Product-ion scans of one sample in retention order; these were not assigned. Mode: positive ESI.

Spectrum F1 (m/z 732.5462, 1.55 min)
184.0711 100
349.1583 16
603.1020 16
614.3483 16
415.1011 15
78.9853 15
169.2092 14
185.0723 13
267.7470 13
425.3048 13
454.1606 13
438.1754 13
189.0499 13
363.0982 12
543.0230 12
175.1381 12
322.9789 12
715.0166 12

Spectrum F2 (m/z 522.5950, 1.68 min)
522.5941 100
339.2871 23
184.0719 22
343.1586 11
300.9042 10
98.9235 10
135.1136 9
251.1172 9
211.0918 9
150.9389 8
159.9598 8
85.0476 8
132.9824 8
378.1912 8
490.8221 8
104.1046 7
170.9875 7
340.2910 7

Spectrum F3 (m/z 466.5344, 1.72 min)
466.5289 100
319.2278 14
254.0977 13
337.2741 13
242.2018 12
255.9835 12
242.2830 11
445.2361 10
107.0810 9
324.2484 9
250.1709 9
298.3618 9
214.2493 8
317.1711 8
294.3100 8
464.9506 7
122.8446 7
244.8698 6

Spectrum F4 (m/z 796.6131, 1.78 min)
184.0726 100
794.5967 32
366.1381 26
794.4897 19
793.5621 16
185.0803 13
738.5425 13
341.3092 12
539.4200 12
79.8889 12
597.0438 12
520.5126 11
146.9844 11
274.0946 11
512.7753 11
694.6553 10
361.2773 10
367.1282 10

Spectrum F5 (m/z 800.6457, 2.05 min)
184.0725 100
185.0733 18
186.0766 14
743.5545 11
176.9895 11
797.4528 9
737.5350 9
797.6057 9
146.9809 9
296.1610 8
535.3458 8
755.5016 8
557.9426 8
86.0950 8
162.2029 8
498.4134 8
743.5997 8
117.0708 8

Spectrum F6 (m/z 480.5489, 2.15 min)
480.5506 100
93.9555 18
237.1358 15
294.7018 14
283.0291 13
204.0578 13
142.9441 12
309.0939 11
472.9699 11
462.1635 11
371.1036 11
341.2426 11
358.1559 11
149.0181 10
162.0509 10
284.3449 10
194.1262 9
214.1179 9

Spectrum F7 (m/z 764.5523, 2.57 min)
184.0726 100
146.9816 14
124.9964 9
707.5060 8
86.0949 8
185.0777 6
624.5290 6
705.4785 6
339.2816 6
623.5038 5
279.2665 5
265.2451 5
622.4809 5
665.4762 4

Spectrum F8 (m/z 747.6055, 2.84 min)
184.0718 100
185.0729 17
361.2727 10
388.2498 8
164.0042 6
744.5941 5
705.4717 5
83.0865 5
225.2608 4
415.9031 4
745.5318 4
147.1148 4

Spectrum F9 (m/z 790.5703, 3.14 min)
184.0724 100
731.5087 25
185.0720 17
607.4971 17
649.5213 17
609.5414 15
723.5359 14
233.1621 13
316.9565 13
606.5490 13
735.5237 13
162.0519 12
75.9916 12
337.2573 12
192.0060 12
406.9657 12
340.2795 11
502.8819 11

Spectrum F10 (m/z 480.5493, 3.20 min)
480.5498 100
216.9258 9
242.8475 8
225.0433 7
127.0330 7
270.3197 6
218.9195 6
421.7823 6
162.9991 6
337.2851 6
118.9757 6
135.0053 5
228.2756 5
133.0835 5
140.9053 5
146.0773 5
245.8445 5
256.2890 5

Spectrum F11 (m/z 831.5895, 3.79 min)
831.5941 100
184.0725 50
426.9502 17
216.0950 16
460.9897 15
208.8869 15
86.0978 14
168.0578 14
410.7302 14
185.0763 14
370.1933 14
764.5755 14
720.5126 14
344.1762 13
240.0933 13
641.5060 13
153.9335 13
262.0686 13

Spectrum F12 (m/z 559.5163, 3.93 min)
559.5166 100
226.9485 23
176.0626 18
120.0035 17
557.8679 17
321.9150 17
271.2257 15
80.9499 15
167.0697 14
494.3082 14
90.9737 13
158.9610 13
297.8640 13
269.0040 13
282.2741 13
354.1235 13
169.9884 13
242.8457 13

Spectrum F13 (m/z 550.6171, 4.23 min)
550.6115 100
196.8583 27
216.9169 25
176.0625 17
284.0952 16
82.9220 15
547.5895 15
226.9515 15
131.0045 14
249.1612 14
270.2752 14
270.3079 13
87.0431 13
298.3439 13
349.0697 13
268.2950 13
385.1673 13
119.0037 13

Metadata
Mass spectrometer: maXis
Run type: blank
Method: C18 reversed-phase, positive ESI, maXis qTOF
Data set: Cross Sectional CF Sputum Samples
Tags: cystic fibrosis, sputum
Accession: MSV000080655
